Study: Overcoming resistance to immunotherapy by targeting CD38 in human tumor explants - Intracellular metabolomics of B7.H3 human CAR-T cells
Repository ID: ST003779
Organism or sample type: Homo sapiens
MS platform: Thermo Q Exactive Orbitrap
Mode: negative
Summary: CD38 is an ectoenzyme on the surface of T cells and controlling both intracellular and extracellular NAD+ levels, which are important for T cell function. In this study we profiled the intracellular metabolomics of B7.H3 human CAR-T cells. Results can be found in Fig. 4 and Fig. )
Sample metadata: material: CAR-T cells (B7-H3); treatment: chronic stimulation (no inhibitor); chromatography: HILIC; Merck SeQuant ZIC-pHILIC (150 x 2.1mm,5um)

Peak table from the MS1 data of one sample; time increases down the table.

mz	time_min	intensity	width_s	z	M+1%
362.890	17.87	8.1e5	22	-	-
966.013	17.87	7.3e5	22	-	-
91.639	17.87	6.1e5	18	-	-
207.953	17.87	5.9e5	22	-	-
683.774	17.87	5.7e5	16	-	-
79.865	17.87	5.2e5	17	-	-
449.860	17.87	5.0e5	14	-	-
150.962	17.87	4.8e5	9	-	-
100.001	17.87	4.6e5	24	-	-
180.970	17.87	4.5e5	11	-	-
482.870	17.87	4.0e5	10	-	-
70.312	17.87	3.9e5	15	-	-
103.413	17.87	3.5e5	20	-	-
83.725	17.87	3.0e5	20	-	-
82.086	17.87	2.9e5	18	-	-
87.974	17.87	2.1e5	10	-	-
87.972	17.87	1.8e5	8	-	-
124.001	17.89	1.3e6	25	-	-
825.228	17.89	1.2e6	20	-	-
760.755	17.89	1.1e6	15	-	-
707.771	17.89	1.1e6	11	-	-
204.970	17.89	9.0e5	25	-	-
378.885	17.89	8.0e5	23	-	-
909.034	17.89	7.2e5	15	-	-
692.783	17.89	7.1e5	16	-	-
754.419	17.89	5.9e5	24	-	-
386.880	17.89	5.2e5	6	-	-
547.324	17.89	3.9e5	10	-	-
183.983	17.89	3.8e5	14	-	-
303.908	17.91	8.2e5	17	-	-
789.740	17.91	7.0e5	15	-	-
402.883	17.91	6.7e5	20	-	-
420.863	17.91	6.4e5	13	-	-
590.813	17.91	6.4e5	17	-	-
356.903	17.91	6.0e5	17	-	-
951.190	17.91	5.9e5	16	-	-
825.060	17.91	5.9e5	25	-	-
103.411	17.91	3.6e5	21	-	-
254.928	17.91	3.6e5	25	-	-
931.024	17.91	3.5e5	13	-	-
228.919	17.93	1.3e6	25	-	-
792.243	17.93	1.2e6	18	2	66
944.024	17.93	1.2e6	20	-	-
400.839	17.93	1.1e6	21	-	-
898.207	17.93	9.5e5	16	-	-
156.955	17.93	9.0e5	21	-	-
979.343	17.93	7.7e5	15	-	-
878.211	17.93	7.6e5	18	2	98
334.879	17.93	7.6e5	23	-	-
228.946	17.93	7.1e5	17	-	-
732.427	17.93	6.9e5	23	-	-
489.852	17.93	5.8e5	9	-	-
360.892	17.93	4.3e5	23	-	-
655.290	17.93	3.8e5	5	-	-
323.904	17.93	3.8e5	6	-	-
162.904	17.93	3.5e5	21	-	-
84.990	17.93	2.1e5	11	-	-
162.954	17.95	1.0e6	16	-	-
803.070	17.95	6.1e5	17	-	-
82.975	17.95	5.9e5	7	-	-
895.703	17.95	5.8e5	20	-	-
268.908	17.95	5.6e5	14	-	-
454.351	17.95	4.7e5	11	2	80
468.854	17.95	4.3e5	23	-	-
917.700	17.95	4.0e5	6	-	-
402.371	17.95	3.4e5	10	-	-
73.978	17.95	3.4e5	9	-	-
739.760	17.97	1.0e6	20	-	-
162.969	17.97	7.3e5	20	-	-
931.192	17.97	6.1e5	20	-	-
372.893	17.97	6.0e5	21	-	-
101.989	17.97	5.7e5	32	-	-
387.878	17.97	4.3e5	23	-	-
860.384	17.99	6.4e5	21	-	-
825.395	17.99	6.1e5	14	-	-
124.971	17.99	5.8e5	24	-	-
208.953	17.99	4.0e5	11	-	-
417.860	17.99	3.9e5	15	-	-
163.016	17.99	2.6e5	14	-	-
306.921	18.00	4.8e5	13	-	-
646.788	18.00	3.7e5	8	-	-
122.962	18.00	2.9e5	11	-	-
187.960	18.00	2.2e5	6	-	-
134.985	18.00	2.1e5	21	-	-
873.713	18.04	3.6e5	6	-	-
984.176	18.04	2.9e5	9	-	-
438.864	18.04	2.0e5	12	-	-
82.975	18.06	2.9e5	5	-	-
914.026	18.06	2.5e5	7	-	-
266.928	18.08	4.5e5	22	-	-
540.818	18.08	2.3e5	6	-	-
900.695	18.08	2.2e5	8	-	-
128.035	18.08	2.0e5	45	-	-
621.286	18.08	1.7e5	9	-	-
200.957	18.10	3.0e5	22	-	-
662.775	18.10	1.7e5	7	-	-
640.780	18.12	7.2e5	10	1	20
294.920	18.12	3.5e5	5	-	-
958.677	18.12	2.9e5	7	-	-
808.061	18.12	2.1e5	12	-	-
156.955	18.12	1.8e5	6	-	-
409.356	18.12	1.7e5	10	-	-
134.047	18.12	1.6e5	53	-	-
302.890	18.12	1.5e5	9	-	-
737.416	18.12	1.5e5	6	-	-
835.376	18.12	1.5e5	6	-	-
673.767	18.14	8.2e5	8	1	17
726.749	18.14	6.9e5	8	-	-
799.728	18.14	4.1e5	9	1	37
852.714	18.14	4.1e5	9	-	-
779.732	18.14	3.9e5	10	-	-
905.692	18.14	3.6e5	8	-	-
885.696	18.14	3.2e5	5	-	-
865.373	18.14	3.0e5	5	-	-
830.050	18.14	2.9e5	5	-	-
843.383	18.14	2.7e5	6	-	-
794.730	18.14	2.4e5	8	-	-
82.975	18.14	2.1e5	8	-	-
727.250	18.14	2.1e5	5	-	-
936.016	18.14	1.9e5	5	-	-
830.720	18.14	1.6e5	6	-	-
693.763	18.16	8.4e5	8	1	15
620.784	18.16	8.2e5	9	1	15
746.745	18.16	6.2e5	7	1	15
567.801	18.16	5.7e5	8	1	23
832.714	18.16	3.4e5	10	-	-
461.836	18.16	2.7e5	8	-	-
342.883	18.16	1.8e5	10	-	-
813.386	18.16	1.7e5	3	-	-
375.868	18.18	1.0e6	12	1	11
840.702	18.18	8.2e5	8	1	11
562.798	18.18	7.4e5	12	-	-
946.666	18.18	4.7e5	9	-	-
587.797	18.18	2.7e5	12	-	-
674.269	18.18	2.0e5	7	2	67
913.680	18.18	1.9e5	5	-	-
924.680	18.18	1.8e5	6	-	-
628.771	18.20	1.2e6	10	1	18
522.805	18.20	1.2e6	14	-	-
734.736	18.20	6.5e5	8	1	26
787.719	18.20	4.1e5	6	1	32
701.750	18.20	3.9e5	7	-	-
288.895	18.20	3.5e5	13	-	-
754.733	18.20	3.4e5	7	-	-
807.716	18.20	2.9e5	6	-	-
575.788	18.20	2.8e5	6	-	-
860.697	18.20	2.0e5	5	-	-
500.823	18.20	1.9e5	12	-	-
868.686	18.20	1.5e5	5	-	-
893.682	18.20	1.5e5	6	-	-
649.767	18.20	1.4e5	3	-	-
284.898	18.22	6.7e5	14	-	-
962.640	18.22	3.1e5	12	-	-
328.887	18.22	2.6e5	15	-	-
163.112	18.22	2.2e5	60	-	-
469.823	18.22	1.6e5	7	-	-
363.859	18.24	5.6e5	12	-	-
383.855	18.24	4.1e5	11	-	-
856.676	18.24	3.8e5	7	-	-
697.728	18.24	3.4e5	6	-	-
689.742	18.24	3.4e5	9	-	-
656.754	18.24	3.3e5	8	-	-
222.923	18.24	3.0e5	13	-	-
583.775	18.24	2.4e5	7	-	-
644.745	18.25	7.0e5	9	1	15
424.828	18.25	6.2e5	8	1	24
578.772	18.25	4.6e5	12	-	-
750.711	18.25	4.5e5	6	1	19
636.758	18.25	3.4e5	7	-	-
872.649	18.25	2.9e5	8	-	-
717.724	18.25	2.7e5	9	1	50
725.711	18.25	2.5e5	7	-	-
611.759	18.25	2.4e5	6	-	-
664.741	18.25	2.3e5	6	-	-
477.810	18.25	2.2e5	8	-	-
485.797	18.25	1.9e5	7	-	-
770.707	18.25	1.8e5	8	1	50
978.614	18.25	1.7e5	8	-	-
672.728	18.25	1.6e5	6	-	-
684.739	18.25	1.6e5	12	-	-
161.957	18.25	1.5e5	12	-	-
472.808	18.27	9.3e5	13	1	4
538.779	18.27	6.3e5	12	-	-
766.686	18.27	2.7e5	7	1	30
591.762	18.27	2.4e5	7	1	46
652.731	18.27	2.1e5	6	1	56
705.715	18.27	2.1e5	7	1	66
619.746	18.27	2.0e5	6	1	46
713.702	18.27	1.8e5	6	1	44
680.716	18.27	1.7e5	6	1	38
758.697	18.27	1.6e5	5	-	-
391.842	18.27	1.4e5	9	-	-
733.698	18.27	1.4e5	7	-	-
200.941	18.29	1.1e6	19	-	-
156.952	18.29	6.8e5	11	-	-
488.781	18.29	5.1e5	15	-	-
554.754	18.29	4.2e5	13	-	-
660.719	18.29	3.4e5	11	1	24
594.746	18.29	2.7e5	11	-	-
371.846	18.29	2.2e5	12	-	-
